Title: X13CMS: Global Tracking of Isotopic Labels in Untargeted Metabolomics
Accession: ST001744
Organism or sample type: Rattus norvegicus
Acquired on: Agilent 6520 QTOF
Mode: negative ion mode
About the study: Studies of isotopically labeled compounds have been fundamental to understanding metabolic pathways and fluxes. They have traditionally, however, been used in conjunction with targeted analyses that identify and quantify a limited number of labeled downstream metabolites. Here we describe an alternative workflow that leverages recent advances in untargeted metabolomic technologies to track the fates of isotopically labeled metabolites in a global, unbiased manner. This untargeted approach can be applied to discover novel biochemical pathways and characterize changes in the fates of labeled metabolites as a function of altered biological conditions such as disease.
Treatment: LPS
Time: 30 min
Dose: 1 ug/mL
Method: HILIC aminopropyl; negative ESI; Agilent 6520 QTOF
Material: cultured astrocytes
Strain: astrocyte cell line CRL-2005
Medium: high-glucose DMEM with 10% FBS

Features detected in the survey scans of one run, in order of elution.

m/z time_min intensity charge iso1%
99.042 39.40 6.5e3 - -
193.049 39.40 3.4e3 - -
234.028 39.43 2.6e3 - -
143.032 39.45 3.6e3 - -
87.044 39.45 2.6e3 - -
174.015 39.54 1.1e4 - -
644.024 39.57 4.2e3 1 26
171.004 39.57 3.5e3 - -
650.033 39.57 3.4e3 - -
612.088 39.60 1.5e4 1 21
103.003 39.60 1.4e4 - -
188.978 39.62 7.2e3 - -
611.084 39.63 3.5e3 - -
305.540 39.63 2.9e3 - -
129.018 39.66 2.9e3 - -
259.020 39.68 7.9e3 - -
469.040 39.68 3.2e3 - -
296.054 39.71 3.9e3 - -
463.032 39.71 3.3e3 - -
851.160 39.71 2.7e3 1 48
71.014 39.73 4.2e3 - -
268.995 39.76 3.2e3 - -
112.040 39.79 5.2e3 - -
285.098 39.79 2.9e3 - -
188.965 39.80 1.3e4 - -
138.970 39.80 1.3e4 - -
190.018 39.80 5.8e3 - -
357.097 39.80 4.2e3 - -
266.938 39.80 2.8e3 - -
282.942 39.82 3.7e3 - -
244.995 39.82 3.0e3 - -
305.044 39.82 2.5e3 - -
210.910 39.84 5.6e3 - -
288.886 39.84 4.5e3 - -
261.006 39.85 6.1e3 - -
593.044 39.87 5.5e3 - -
570.059 39.87 3.5e3 - -
208.951 39.87 2.9e3 - -
573.068 39.88 2.6e3 - -
568.052 39.90 2.6e3 - -
576.079 39.91 3.0e3 - -
545.025 39.93 5.0e3 1 22
363.007 39.99 8.0e3 - -
285.028 39.99 4.0e3 - -
525.041 40.01 4.9e3 - -
642.993 40.01 2.7e3 - -
176.924 40.04 3.1e3 - -
97.960 40.10 6.1e3 - -
232.883 40.12 5.4e3 - -
669.028 40.12 3.4e3 - -
621.009 40.12 3.3e3 - -
314.874 40.15 1.1e4 - -
336.856 40.15 5.5e3 - -
178.962 40.15 5.2e3 - -
218.904 40.16 3.8e3 - -
420.008 40.16 3.6e3 - -
238.890 40.21 2.8e3 - -
322.041 40.23 6.7e3 - -
176.925 40.24 2.8e3 - -
118.941 40.26 1.5e4 - -
176.930 40.34 3.0e3 - -
252.912 40.35 9.8e3 - -
270.924 40.37 4.0e3 - -
138.983 40.37 3.4e3 - -
291.017 40.38 3.0e3 - -
447.102 40.38 2.5e3 - -
60.993 40.40 4.3e3 - -
190.016 40.40 4.0e3 - -
381.041 40.40 3.4e3 - -
166.013 40.43 9.8e3 - -
626.189 40.43 5.3e3 1 37
147.022 40.43 4.7e3 - -
417.068 40.43 4.2e3 - -
146.019 40.45 2.9e3 - -
122.966 40.46 2.7e3 - -
275.086 40.46 2.6e3 - -
56.996 40.51 7.7e3 - -
193.051 40.52 3.6e3 - -
323.026 40.55 9.3e3 1 13
285.098 40.55 3.2e3 - -
351.070 40.66 3.3e3 - -
333.088 40.68 1.0e4 1 24
593.147 40.68 6.6e3 - -
255.111 40.68 4.9e3 - -
368.034 40.71 2.7e3 - -
61.989 40.74 6.6e3 - -
116.927 40.84 8.5e3 1 16
272.881 40.85 6.2e3 - -
232.973 40.87 2.6e3 - -
116.958 40.88 5.6e3 - -
100.985 40.93 6.6e3 - -
134.971 40.93 6.5e3 - -
121.029 40.96 6.9e3 - -
232.922 40.99 4.7e3 - -
173.956 41.06 3.6e3 - -
154.946 41.12 4.9e3 - -
137.022 41.26 3.5e3 - -
200.985 41.27 1.4e4 - -
88.988 41.27 4.2e3 - -
330.896 41.29 3.4e3 - -
274.878 41.34 3.6e3 - -
136.964 41.34 3.2e3 - -
214.937 41.45 5.4e3 - -
112.936 41.46 8.6e3 - -
330.888 41.46 3.4e3 - -
136.960 41.48 3.5e3 - -
180.951 41.48 2.5e3 - -
336.884 41.49 3.2e3 - -
314.899 41.52 1.5e4 - -
178.970 41.52 8.9e3 - -
196.900 41.54 1.3e4 - -
412.878 41.54 7.7e3 - -
198.916 41.54 5.0e3 - -
434.855 41.54 2.6e3 - -
175.945 41.57 3.8e3 - -
178.883 41.57 2.6e3 - -
254.913 41.59 5.6e3 - -
232.903 41.66 3.3e3 - -
118.950 41.70 6.6e3 - -
254.916 41.79 4.6e3 - -
274.876 41.84 4.4e3 - -
386.030 41.90 2.6e3 - -
234.912 41.91 7.3e3 - -
216.982 41.91 5.3e3 - -
252.922 41.93 1.2e4 - -
291.028 41.95 2.7e3 - -
312.888 41.96 7.3e3 - -
330.897 41.96 5.8e3 1 16
408.875 41.96 2.7e3 - -
390.865 41.98 2.7e3 - -
88.988 42.01 4.7e3 - -
190.016 42.02 4.6e3 - -
112.040 42.07 4.3e3 - -
145.013 42.10 1.4e4 - -
655.102 42.34 4.3e3 1 34
709.114 42.35 9.2e3 1 32
731.096 42.37 5.2e3 - -
306.069 42.42 1.2e4 1 11
593.148 42.42 4.1e3 - -
649.093 42.43 4.8e3 - -
272.881 42.54 6.5e3 1 25
195.904 42.56 5.1e3 - -
116.927 42.76 6.6e3 - -
232.972 42.88 3.6e3 - -
247.041 42.90 2.5e3 - -
113.019 42.93 2.6e3 - -
232.971 42.98 3.4e3 - -
61.989 43.28 7.6e3 - -
362.047 43.28 3.7e3 - -
56.996 43.37 7.9e3 - -
194.934 43.70 3.8e3 - -
232.970 43.96 3.2e3 - -
194.934 44.07 3.5e3 - -
247.049 44.09 2.7e3 - -
95.980 44.71 9.9e3 - -
